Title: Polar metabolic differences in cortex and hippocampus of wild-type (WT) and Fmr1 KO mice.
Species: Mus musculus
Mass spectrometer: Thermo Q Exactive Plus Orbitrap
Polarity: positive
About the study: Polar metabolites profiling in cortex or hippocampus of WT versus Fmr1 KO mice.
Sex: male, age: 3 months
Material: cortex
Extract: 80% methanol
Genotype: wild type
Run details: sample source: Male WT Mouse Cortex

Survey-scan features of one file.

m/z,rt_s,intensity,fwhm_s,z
122.035,310,1.3e5,20,-
120.102,310,1.2e5,27,-
919.992,310,1.0e5,23,-
193.122,310,9.2e4,9,-
89.071,310,8.9e4,26,-
147.065,310,7.5e4,20,-
232.064,310,7.4e4,20,-
122.071,310,6.7e4,16,-
273.084,311,3.6e5,17,-
283.140,311,2.7e5,37,-
102.055,311,2.2e5,31,-
296.069,311,2.2e5,20,-
284.961,311,9.6e4,13,-
188.092,311,8.4e4,45,-
140.101,311,7.1e4,13,-
109.101,311,6.2e4,21,-
110.035,313,5.9e5,14,-
681.949,313,4.6e5,13,-
205.119,313,2.9e5,29,-
94.040,313,2.3e5,19,-
269.143,313,1.9e5,13,-
224.114,313,1.0e5,14,-
142.122,313,8.4e4,30,-
82.014,313,7.3e4,30,-
228.098,314,4.2e5,20,-
652.474,314,2.9e5,9,-
681.812,314,2.9e5,21,-
269.124,314,1.8e5,26,-
105.074,314,9.9e4,41,-
263.168,316,5.6e5,31,1
127.016,316,2.7e5,202,-
126.066,316,2.0e5,31,-
137.059,316,1.8e5,17,-
203.103,316,1.4e5,44,-
208.098,316,1.2e5,11,-
160.025,316,1.2e5,24,-
131.118,316,1.1e5,53,-
137.017,316,9.3e4,21,-
146.980,317,6.1e5,6,-
145.049,317,5.0e5,13,-
181.010,317,3.1e5,16,-
749.942,317,2.7e5,13,-
152.071,317,1.7e5,44,-
176.066,317,1.1e5,13,-
233.113,317,1.0e5,24,-
328.096,317,9.1e4,28,-
74.098,317,7.7e4,13,-
137.074,317,7.7e4,23,-
227.113,317,7.1e4,11,-
652.254,318,2.6e5,14,-
169.097,318,1.6e5,26,-
209.092,318,1.4e5,16,-
162.073,318,8.5e4,28,-
119.086,320,4.9e5,17,-
682.039,320,4.5e5,16,-
258.108,320,1.1e5,18,-
143.154,320,1.1e5,38,-
601.333,320,6.8e4,11,-
160.097,320,6.6e4,11,-
243.170,321,4.3e5,27,-
204.152,321,3.8e5,13,-
204.091,321,3.3e5,7,-
749.842,321,2.5e5,13,-
137.063,321,2.2e5,9,-
183.185,321,1.9e5,31,-
243.185,321,1.8e5,13,-
530.529,321,1.8e5,11,-
177.000,321,1.6e5,23,-
162.112,321,7.5e4,18,-
652.517,323,2.7e5,11,-
210.196,323,2.5e5,142,-
688.155,323,2.0e5,18,-
373.321,323,8.9e4,63,-
502.410,323,7.5e4,7,-
130.123,323,7.0e4,66,-
750.142,324,1.9e5,9,-
204.176,324,1.2e5,11,-
144.138,324,1.1e5,66,-
136.084,324,5.3e4,14,-
241.079,326,2.9e5,28,-
204.104,326,2.5e5,24,-
204.100,326,1.3e5,10,-
121.072,326,8.5e4,17,-
204.139,327,4.0e5,23,-
118.082,327,1.7e5,9,-
204.136,328,6.8e5,30,-
269.107,328,4.2e5,4,-
681.902,328,3.3e5,7,-
218.138,328,2.9e5,6,-
159.149,328,5.9e4,9,-
204.107,330,4.0e5,21,-
204.142,330,2.7e5,20,-
159.157,330,6.1e4,17,-
76.076,331,3.2e5,23,-
171.100,331,1.3e5,26,-
83.050,331,4.7e4,10,-
186.113,333,1.3e5,21,-
407.238,333,1.3e5,16,-
91.029,333,9.9e4,72,-
208.133,333,7.8e4,13,-
140.011,333,7.7e4,21,-
681.857,334,2.7e5,13,-
714.517,334,1.6e5,11,-
96.045,334,7.4e4,24,-
118.082,336,4.0e5,20,-
193.122,336,7.9e4,17,-
136.022,337,4.8e5,193,-
681.812,337,4.1e5,7,-
204.154,337,3.3e5,11,-
625.079,337,3.1e5,19,-
204.094,338,3.4e5,11,-
749.893,338,2.6e5,14,-
313.052,338,1.9e5,34,-
152.057,338,1.7e5,21,-
509.160,338,1.4e5,14,-
430.156,338,1.2e5,14,-
359.239,338,1.0e5,9,-
390.162,338,9.9e4,11,-
205.121,340,5.4e5,7,-
116.071,340,5.2e5,44,-
750.092,340,2.8e5,17,-
502.158,340,2.4e5,34,-
357.188,340,1.7e5,32,-
393.168,340,5.9e4,13,-
681.996,341,6.0e5,10,-
652.475,341,2.5e5,11,-
183.185,341,1.9e5,13,-
749.994,341,1.8e5,9,-
382.146,341,1.8e5,30,-
147.065,341,1.1e5,33,-
219.174,341,7.4e4,10,-
286.958,341,6.3e4,13,-
104.107,343,2.7e5,11,-
576.128,343,2.4e5,29,-
321.202,343,2.0e5,17,-
233.113,343,1.3e5,13,-
128.071,343,9.8e4,13,-
113.110,343,9.1e4,13,-
137.036,344,2.8e5,20,-
652.169,344,2.7e5,17,-
110.072,344,1.6e5,20,-
106.087,344,1.2e5,29,-
292.066,344,8.2e4,27,-
142.086,344,6.7e4,11,-
239.106,346,5.8e5,17,-
146.980,346,3.5e5,11,-
118.074,346,2.9e5,19,-
118.093,346,2.7e5,20,-
156.158,346,1.4e5,9,-
120.019,346,1.3e5,16,-
292.103,346,1.2e5,27,-
140.068,346,1.1e5,20,-
284.961,346,8.5e4,10,-
308.047,347,5.3e5,33,-
184.064,347,4.1e5,14,-
270.085,347,2.6e5,22,-
275.160,347,1.5e5,37,-
142.069,347,1.2e5,14,-
174.113,347,1.0e5,11,-
183.074,347,1.0e5,33,-
577.124,347,9.6e4,24,-
681.903,348,3.8e5,16,-
235.165,348,3.4e5,14,-
328.136,348,3.3e5,32,-
94.040,348,1.9e5,27,-
443.152,348,1.5e5,14,-
188.092,348,1.3e5,40,-
567.136,348,1.2e5,24,-
581.132,348,1.1e5,29,-
545.154,348,1.0e5,13,-
164.038,348,7.9e4,11,-
750.044,350,4.9e5,11,-
137.062,350,3.5e5,20,-
137.097,350,2.0e5,24,-
342.177,350,1.9e5,23,-
269.073,350,1.6e5,7,-
359.103,350,1.2e5,14,-
293.075,350,1.1e5,26,-
134.118,350,1.1e5,11,-
118.082,351,7.3e5,20,-
139.058,351,6.6e5,9,-
175.071,351,6.2e5,20,-
139.052,351,2.8e5,23,-
789.361,351,2.8e5,14,-
271.093,351,2.3e5,22,-
139.046,351,1.6e5,23,-
89.060,351,8.3e4,49,-
652.255,353,4.9e5,9,-
119.083,353,4.2e5,22,-
309.042,353,3.8e5,32,-
714.279,353,3.7e5,24,-
625.120,353,3.0e5,39,-
87.027,353,2.4e5,23,-
213.094,353,1.2e5,22,-
368.193,353,1.1e5,10,-
373.061,353,1.0e5,16,-
749.994,354,2.4e5,16,-
882.226,354,2.2e5,14,-
372.151,354,1.8e5,30,-
119.093,354,1.3e5,24,-
